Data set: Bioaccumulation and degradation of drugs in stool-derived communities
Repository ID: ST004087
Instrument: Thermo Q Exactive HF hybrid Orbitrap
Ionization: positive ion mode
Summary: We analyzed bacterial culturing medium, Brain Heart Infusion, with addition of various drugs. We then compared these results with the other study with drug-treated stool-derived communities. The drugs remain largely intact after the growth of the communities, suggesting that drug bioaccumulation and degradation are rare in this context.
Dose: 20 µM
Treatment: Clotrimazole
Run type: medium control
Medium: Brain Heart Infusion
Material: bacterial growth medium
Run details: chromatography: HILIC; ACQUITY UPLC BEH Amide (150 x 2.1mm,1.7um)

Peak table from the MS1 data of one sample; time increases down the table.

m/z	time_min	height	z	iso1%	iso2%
306.1471	2.45	1.2e6	-	-	-
126.1027	2.45	1.1e6	-	-	-
401.2871	2.45	9.3e5	-	-	-
382.2449	2.45	8.4e5	-	-	-
444.2821	2.45	6.7e5	-	-	-
370.1743	2.45	5.8e5	-	-	-
408.2247	2.45	4.6e5	-	-	-
272.1969	2.45	3.8e5	-	-	-
201.1234	2.45	5.5e5	-	-	-
130.0499	2.45	5.5e5	-	-	-
254.1136	2.45	5.2e5	-	-	-
84.2664	2.45	5.0e5	-	-	-
300.2027	2.45	4.7e5	-	-	-
377.1911	2.45	4.4e5	-	-	-
723.4403	2.45	4.2e5	-	-	-
674.3534	2.45	4.0e5	-	-	-
706.3220	2.45	3.6e5	-	-	-
84.2679	2.45	3.4e5	-	-	-
72.4882	2.46	2.5e6	-	-	-
330.2025	2.46	2.2e6	-	-	-
274.1761	2.46	1.8e6	-	-	-
157.0973	2.46	1.7e6	-	-	-
357.2131	2.46	1.6e6	1	16	-
652.9043	2.46	1.5e6	-	-	-
155.0815	2.46	1.4e6	-	-	-
72.4895	2.46	1.3e6	-	-	-
429.2707	2.46	1.1e6	-	-	-
163.0979	2.46	1.0e6	-	-	-
72.5997	2.46	8.3e5	-	-	-
217.1183	2.46	7.7e5	-	-	-
447.2269	2.46	7.5e5	-	-	-
359.2290	2.46	7.1e5	-	-	-
163.1023	2.46	7.1e5	-	-	-
199.1886	2.46	6.1e5	-	-	-
263.1713	2.46	6.1e5	-	-	-
391.2082	2.46	5.4e5	-	-	-
244.1292	2.46	5.2e5	-	-	-
350.1728	2.46	5.1e5	-	-	-
235.1190	2.46	4.6e5	-	-	-
72.6009	2.46	4.4e5	-	-	-
456.2817	2.46	3.9e5	-	-	-
407.2278	2.46	3.6e5	-	-	-
371.2404	2.46	3.5e5	-	-	-
378.2024	2.47	3.3e6	1	21	-
472.2766	2.47	1.9e6	-	-	-
86.0604	2.47	1.9e6	-	-	-
270.1561	2.47	1.4e6	-	-	-
449.2395	2.47	1.4e6	-	-	-
103.0869	2.47	1.2e6	-	-	-
470.2973	2.47	1.2e6	-	-	-
84.0812	2.47	1.0e6	-	-	-
289.1393	2.47	9.6e5	-	-	-
415.2551	2.47	7.6e5	-	-	-
365.1921	2.47	7.5e5	-	-	-
198.1237	2.47	5.7e5	-	-	-
118.5973	2.47	4.7e5	-	-	-
229.1183	2.47	4.2e5	-	-	-
397.2447	2.47	4.2e5	-	-	-
182.9852	2.47	3.8e5	-	-	-
125.0711	2.47	3.8e5	-	-	-
288.6790	2.47	3.3e5	-	-	-
150.1175	2.47	3.3e5	-	-	-
411.2603	2.48	4.1e6	1	20	-
286.1762	2.48	3.8e6	1	12	-
130.0864	2.48	2.9e6	-	-	-
181.0971	2.48	2.9e6	1	10	-
546.2924	2.48	1.9e6	1	30	-
245.1497	2.48	1.8e6	-	-	-
367.1499	2.48	1.5e6	-	-	-
187.1077	2.48	1.5e6	-	-	-
373.2447	2.48	1.5e6	1	17	-
141.0659	2.48	1.4e6	-	-	-
262.1187	2.48	1.3e6	-	-	-
698.4085	2.48	9.5e5	1	52	-
218.1023	2.48	8.1e5	-	-	-
158.0812	2.48	8.0e5	-	-	-
484.2404	2.48	5.7e5	-	-	-
226.1187	2.48	5.2e5	-	-	-
226.0822	2.48	4.9e5	-	-	-
176.0917	2.48	4.5e5	-	-	-
385.2083	2.48	4.0e5	-	-	-
238.1075	2.48	3.9e5	-	-	-
525.3035	2.48	3.6e5	-	-	-
528.3032	2.48	3.3e5	-	-	-
659.3402	2.48	3.7e6	1	41	-
686.3987	2.48	3.6e6	1	40	8
681.3221	2.48	2.3e6	1	36	-
780.3905	2.48	2.3e6	1	36	-
245.1608	2.48	1.9e6	-	-	-
245.1244	2.48	1.5e6	-	-	-
354.2002	2.48	1.3e6	-	-	-
568.2742	2.48	1.2e6	-	-	-
310.1738	2.48	1.2e6	-	-	-
122.0636	2.48	1.0e6	-	-	-
224.1757	2.48	8.3e5	-	-	-
620.2719	2.48	7.7e5	-	-	-
156.0768	2.48	5.7e5	-	-	-
446.2609	2.48	5.4e5	-	-	-
105.0372	2.48	5.2e5	-	-	-
720.3907	2.48	4.5e5	-	-	-
316.1505	2.48	3.9e5	-	-	-
322.1749	2.48	3.4e5	-	-	-
329.0053	2.48	3.2e5	-	-	-
225.1212	2.49	4.0e6	1	13	-
551.2997	2.49	1.9e6	2	55	-
328.1393	2.49	1.6e6	-	-	-
708.3807	2.49	1.5e6	1	41	-
89.0713	2.49	1.1e6	-	-	-
562.2906	2.49	1.0e6	-	-	-
183.1129	2.49	8.7e5	-	-	-
181.0584	2.49	8.2e5	-	-	-
588.3029	2.49	3.7e5	-	-	-
216.1363	2.49	3.1e5	-	-	-
243.1341	2.50	1.7e6	1	13	-
730.3622	2.50	1.3e6	-	-	-
573.2817	2.50	1.2e6	2	69	-
222.1213	2.50	1.1e6	-	-	-
245.0897	2.50	6.5e5	-	-	-
136.0618	2.50	4.0e5	-	-	-
194.0224	2.50	4.0e5	-	-	-
247.1031	2.50	1.8e6	-	-	-
525.2672	2.50	1.4e6	1	27	-
702.8639	2.50	9.0e5	-	-	-
259.1032	2.50	8.5e5	-	-	-
267.0718	2.50	8.5e5	-	-	-
383.0781	2.50	7.3e5	-	-	-
165.0136	2.50	5.8e5	-	-	-
335.0594	2.50	5.0e5	-	-	-
327.0906	2.50	4.3e5	-	-	-
798.3498	2.50	4.3e5	-	-	-
675.2632	2.50	4.0e5	2	91	-
245.0511	2.51	3.1e6	1	9	-
313.0384	2.51	1.8e6	-	-	-
381.0260	2.51	1.5e6	-	-	-
607.2756	2.51	1.3e6	2	57	-
547.2492	2.51	1.2e6	1	29	-
350.1214	2.51	9.7e5	-	-	-
430.0077	2.51	9.4e5	-	-	-
641.2697	2.51	7.9e5	2	58	-
201.0871	2.51	5.0e5	-	-	-
449.0134	2.51	4.9e5	-	-	-
236.1119	2.51	4.3e5	-	-	-
709.2572	2.51	4.1e5	-	-	-
372.1031	2.51	3.3e5	-	-	-
362.0201	2.52	3.6e6	1	12	-
294.0326	2.52	2.5e6	-	-	-
634.8764	2.52	1.4e6	-	-	-
136.0759	2.52	1.4e6	-	-	-
165.0548	2.52	1.2e6	-	-	-
315.0905	2.52	1.1e6	-	-	-
637.9627	2.52	1.0e6	-	-	-
770.8512	2.52	6.6e5	-	-	-
132.0034	2.52	5.6e5	-	-	-
703.3036	2.52	5.6e5	1	40	-
455.2252	2.52	4.9e5	-	-	-
569.2306	2.52	4.6e5	-	-	-
838.8386	2.52	4.6e5	-	-	-
841.9254	2.52	4.0e5	-	-	-
312.0408	2.52	3.5e5	-	-	-
725.2851	2.52	3.2e5	-	-	-
565.9832	2.52	3.2e5	-	-	-
498.9017	2.52	4.0e6	1	9	-
434.0002	2.52	4.0e6	1	14	-
87.0444	2.52	3.6e6	-	-	-
86.0604	2.52	3.1e6	-	-	-
501.9878	2.52	2.8e6	1	13	-
566.8890	2.52	2.8e6	1	11	-
185.1149	2.52	2.0e6	-	-	-
569.9752	2.52	1.6e6	1	18	-
236.0717	2.52	1.5e6	-	-	-
176.0659	2.52	1.3e6	-	-	-
170.1005	2.52	1.1e6	-	-	-
119.0836	2.52	1.0e6	-	-	-
301.1106	2.52	9.8e5	-	-	-
376.1870	2.52	9.4e5	-	-	-
437.0864	2.52	8.2e5	-	-	-
505.0735	2.52	7.2e5	-	-	-
705.9502	2.52	7.1e5	-	-	-
573.0607	2.52	6.8e5	-	-	-
369.0987	2.52	6.4e5	-	-	-
773.9372	2.52	5.8e5	-	-	-
555.2454	2.52	5.7e5	-	-	-
105.0427	2.52	5.2e5	-	-	-
203.0767	2.52	5.0e5	-	-	-
523.2125	2.52	4.8e5	-	-	-
306.0753	2.52	3.3e5	-	-	-
146.1177	2.53	4.6e6	1	7	-
126.1367	2.53	3.7e6	-	-	-
399.2353	2.53	9.5e5	-	-	-
345.1012	2.53	8.4e5	-	-	-
80.1315	2.53	7.5e5	-	-	-
577.2271	2.53	5.4e5	-	-	-
274.0276	2.53	4.5e5	-	-	-
541.1682	2.53	4.2e5	-	-	-
163.0473	2.53	4.1e5	-	-	-
424.2173	2.53	3.5e5	-	-	-
70.0656	2.54	3.2e6	-	-	-
301.0749	2.54	2.4e6	-	-	-
369.0623	2.54	1.3e6	-	-	-
313.0748	2.54	9.8e5	-	-	-
206.0401	2.54	8.9e5	-	-	-
263.0980	2.54	6.2e5	-	-	-
437.0499	2.54	5.7e5	-	-	-
589.1471	2.54	5.3e5	-	-	-
381.0623	2.54	5.2e5	-	-	-
340.1847	2.54	5.1e5	-	-	-
449.0497	2.54	4.5e5	-	-	-
218.1517	2.54	4.4e5	-	-	-
331.0855	2.54	4.0e5	-	-	-
233.0874	2.54	4.7e6	1	10	-
228.0220	2.54	2.9e6	-	-	-
377.9763	2.54	2.7e6	-	-	-
296.0095	2.54	2.2e6	-	-	-
445.9638	2.54	1.5e6	-	-	-
180.0744	2.54	1.4e6	-	-	-
216.0221	2.54	1.3e6	-	-	-
277.1137	2.54	1.1e6	-	-	-
513.9512	2.54	8.9e5	-	-	-
284.0097	2.54	6.6e5	-	-	-
363.9971	2.54	6.2e5	-	-	-
275.0616	2.54	5.3e5	-	-	-
581.9384	2.54	5.0e5	-	-	-
398.1276	2.54	4.3e5	-	-	-
431.9846	2.54	4.0e5	-	-	-
528.3030	2.54	3.8e5	-	-	-
416.1402	2.54	3.4e5	-	-	-
271.0668	2.54	3.2e5	-	-	-
148.0346	2.55	3.4e6	-	-	-
255.1318	2.55	1.4e6	-	-	-
497.2047	2.55	1.4e6	1	26	-
316.1869	2.55	1.2e6	-	-	-
521.1602	2.55	9.5e5	-	-	-
380.1431	2.55	8.4e5	-	-	-
491.2504	2.55	8.4e5	-	-	-
467.1756	2.55	5.3e5	-	-	-
519.1860	2.55	5.0e5	-	-	-
394.1588	2.55	4.6e5	-	-	-
338.1694	2.55	4.0e5	-	-	-
402.1245	2.55	3.9e5	-	-	-
220.0195	2.55	3.7e5	-	-	-
351.9972	2.55	3.7e5	-	-	-
252.0958	2.55	3.6e5	-	-	-
475.2227	2.55	2.9e6	1	19	-
311.0591	2.55	1.9e6	-	-	-
499.1779	2.55	1.5e6	1	30	-
279.1340	2.55	1.3e6	-	-	-
393.0260	2.55	9.9e5	-	-	-
249.0848	2.55	9.4e5	-	-	-
523.2008	2.55	9.3e5	-	-	-
318.2025	2.55	9.0e5	-	-	-
445.1930	2.55	8.8e5	1	27	-
274.1764	2.55	8.8e5	-	-	-
372.1769	2.55	8.5e5	-	-	-
271.0402	2.55	7.4e5	-	-	-
382.1957	2.55	7.3e5	-	-	-
215.0404	2.55	6.9e5	-	-	-
105.0679	2.55	6.9e5	-	-	-
552.2158	2.55	6.7e5	-	-	-
593.2543	2.55	6.4e5	-	-	-
243.0776	2.55	5.9e5	-	-	-
338.1192	2.55	5.4e5	-	-	-
379.0466	2.55	5.0e5	-	-	-
536.2697	2.55	4.9e5	-	-	-
513.2324	2.55	4.6e5	-	-	-
143.1180	2.55	4.4e5	-	-	-
387.1617	2.55	3.7e5	-	-	-
290.1091	2.55	3.6e5	-	-	-
266.0748	2.55	3.6e5	-	-	-
375.1877	2.55	3.4e5	-	-	-
69.0340	2.56	3.8e6	-	-	-
184.0946	2.56	3.3e6	-	-	-
247.0804	2.56	2.8e6	1	9	-
325.0385	2.56	2.7e6	-	-	-
100.0760	2.56	2.2e6	-	-	-
221.0956	2.56	2.1e6	-	-	-
530.2339	2.56	2.0e6	1	28	-
227.1027	2.56	1.9e6	-	-	-
358.1610	2.56	1.4e6	-	-	-
626.2799	2.56	1.4e6	1	45	-
360.2133	2.56	1.3e6	-	-	-
225.0347	2.56	1.2e6	-	-	-
272.1606	2.56	1.2e6	-	-	-
571.2726	2.56	1.0e6	-	-	-
514.2876	2.56	9.6e5	-	-	-
153.0659	2.56	8.1e5	-	-	-
173.0922	2.56	7.7e5	-	-	-
186.0873	2.56	7.6e5	-	-	-
330.1403	2.56	7.3e5	-	-	-
126.0221	2.56	6.5e5	-	-	-
68.0500	2.56	6.3e5	-	-	-
402.2349	2.56	6.0e5	-	-	-
374.2287	2.56	5.5e5	-	-	-
71.0690	2.56	5.4e5	-	-	-
348.1595	2.56	5.2e5	-	-	-
344.1454	2.56	5.0e5	-	-	-
80.0499	2.56	4.4e5	-	-	-
289.0773	2.56	4.4e5	-	-	-
318.1486	2.56	4.1e5	-	-	-
546.2589	2.56	3.9e5	-	-	-
324.0594	2.56	3.5e5	-	-	-
354.0773	2.57	2.9e6	-	-	-
205.0684	2.57	2.3e6	-	-	-
303.0566	2.57	1.9e6	-	-	-
199.1078	2.57	1.8e6	-	-	-
501.2193	2.57	1.1e6	1	36	-
138.0527	2.57	9.1e5	-	-	-
231.0978	2.57	7.1e5	-	-	-
418.1458	2.57	7.1e5	-	-	-
244.0929	2.57	6.6e5	-	-	-
518.2458	2.57	6.3e5	-	-	-
429.1982	2.57	4.7e5	-	-	-
328.1504	2.57	4.1e5	-	-	-
264.1079	2.57	3.9e5	-	-	-
288.1068	2.57	4.5e6	-	-	-
316.1368	2.57	2.5e6	1	18	-
433.2425	2.57	2.1e6	-	-	-
101.0600	2.57	1.9e6	-	-	-
167.0816	2.57	1.7e6	-	-	-
274.0912	2.57	1.7e6	-	-	-
277.0896	2.57	1.4e6	-	-	-
327.1163	2.57	1.2e6	-	-	-
628.3298	2.57	1.1e6	-	-	-
209.0922	2.57	9.1e5	-	-	-
326.1694	2.57	6.8e5	-	-	-
405.2123	2.57	6.2e5	-	-	-
312.1531	2.58	3.7e6	-	-	-
229.1184	2.58	2.4e6	-	-	-
371.2291	2.58	2.4e6	1	15	-
365.1802	2.58	1.5e6	-	-	-
354.1647	2.58	1.5e6	-	-	-
381.2112	2.58	1.3e6	-	-	-
378.1273	2.58	1.1e6	-	-	-
359.2291	2.58	1.1e6	-	-	-
499.2204	2.58	1.0e6	-	-	-
326.1823	2.58	9.9e5	-	-	-
379.1954	2.58	9.6e5	-	-	-
510.2327	2.58	9.5e5	-	-	-
477.2375	2.58	9.1e5	-	-	-
553.3344	2.58	9.0e5	-	-	-
650.3126	2.58	8.6e5	-	-	-
281.1134	2.58	8.2e5	-	-	-
369.1383	2.58	8.1e5	-	-	-
275.1004	2.58	8.0e5	-	-	-
245.1497	2.58	7.8e5	-	-	-
463.2166	2.58	7.3e5	-	-	-
339.1651	2.58	6.8e5	-	-	-
356.1797	2.58	5.8e5	-	-	-
358.1973	2.58	5.7e5	-	-	-
324.1551	2.58	5.6e5	-	-	-
224.0918	2.58	4.6e5	-	-	-
383.2291	2.58	4.5e5	-	-	-
212.0918	2.58	3.9e5	-	-	-
208.1809	2.58	3.7e5	-	-	-
252.1092	2.59	4.2e6	-	-	-
253.1185	2.59	3.7e6	-	-	-
706.3747	2.59	3.6e6	-	-	-
356.1453	2.59	3.1e6	1	16	-
295.1290	2.59	2.5e6	-	-	-
329.1819	2.59	2.4e6	-	-	-
281.0744	2.59	1.9e6	-	-	-
728.3051	2.59	1.8e6	1	33	-
325.1483	2.59	1.7e6	-	-	-
148.0968	2.59	1.6e6	-	-	-
276.1444	2.59	1.5e6	-	-	-
607.3065	2.59	1.5e6	-	-	-
557.8187	2.59	1.4e6	2	63	-
330.1297	2.59	1.3e6	-	-	-
236.9981	2.59	1.1e6	-	-	-
198.0974	2.59	9.3e5	-	-	-
334.1975	2.59	9.3e5	-	-	-
342.1639	2.59	9.2e5	-	-	-
368.1801	2.59	9.1e5	-	-	-
329.2184	2.59	7.0e5	-	-	-
111.5895	2.59	6.9e5	-	-	-
401.2392	2.59	6.4e5	-	-	-
132.0769	2.59	5.8e5	-	-	-
421.2554	2.59	5.7e5	-	-	-
377.1924	2.59	5.7e5	-	-	-
347.1563	2.59	5.5e5	-	-	-
280.1293	2.59	5.1e5	-	-	-
352.1117	2.59	4.9e5	-	-	-
160.0969	2.59	4.7e5	-	-	-
380.1813	2.59	4.3e5	-	-	-
677.3979	2.59	4.1e5	-	-	-
472.2769	2.59	3.5e5	-	-	-
305.1345	2.59	3.3e5	-	-	-
144.1020	2.60	4.8e6	-	-	-
585.3244	2.60	4.6e6	1	30	-
488.2509	2.60	3.6e6	1	34	-
251.1061	2.60	3.0e6	-	-	-
346.1975	2.60	2.8e6	-	-	-
690.3437	2.60	2.1e6	1	37	-
330.1659	2.60	1.6e6	-	-	-
310.1763	2.60	1.5e6	-	-	-
102.0553	2.60	1.4e6	-	-	-
395.2031	2.60	1.1e6	-	-	-
430.2663	2.60	1.0e6	-	-	-
174.0873	2.60	7.0e5	-	-	-
365.1923	2.60	6.9e5	-	-	-
479.2979	2.60	6.8e5	-	-	-
